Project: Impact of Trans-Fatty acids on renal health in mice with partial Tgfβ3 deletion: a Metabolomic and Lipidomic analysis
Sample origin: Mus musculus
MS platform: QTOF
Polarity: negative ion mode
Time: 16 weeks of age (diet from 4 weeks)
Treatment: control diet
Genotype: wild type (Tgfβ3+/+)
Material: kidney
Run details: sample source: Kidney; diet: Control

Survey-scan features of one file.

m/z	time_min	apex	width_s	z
520.266	2.63	2.2e3	7	1
417.212	2.63	1.7e3	20	1
552.204	2.63	1.7e3	8	-
119.010	2.63	1.0e3	18	-
597.201	2.63	9.7e2	9	-
236.951	2.65	1.2e3	182	-
614.346	2.67	2.9e3	11	1
221.975	2.67	1.1e3	9	-
685.254	2.70	2.7e3	12	1
118.941	2.70	1.1e3	140	-
592.301	2.72	2.9e3	13	1
409.237	2.72	1.4e3	19	-
671.276	2.72	1.2e3	13	-
640.256	2.73	2.0e3	13	1
530.307	2.73	9.6e2	9	-
310.966	2.77	1.9e3	198	-
506.325	2.78	1.6e3	11	-
367.232	2.78	1.3e3	16	-
526.294	2.82	2.3e3	7	1
460.284	2.83	3.6e3	9	1
256.934	2.83	1.2e3	101	-
447.275	2.85	2.4e3	7	1
536.164	2.87	1.0e3	9	-
517.239	2.87	1.0e3	9	-
566.182	2.88	1.1e3	14	-
490.162	2.88	1.0e3	6	-
469.239	2.90	2.2e3	7	1
488.163	2.90	2.1e3	7	-
528.310	2.90	1.5e3	9	1
262.912	2.90	1.1e3	63	-
512.164	2.90	1.1e3	13	-
312.255	2.90	1.0e3	6	-
522.192	2.92	3.8e3	7	1
493.239	2.92	1.3e3	9	-
391.225	2.93	2.8e3	10	-
423.275	2.93	1.4e3	6	-
546.281	2.95	2.0e3	8	1
623.218	2.95	1.1e3	8	-
281.249	2.97	2.3e3	11	-
297.244	2.97	1.3e3	11	-
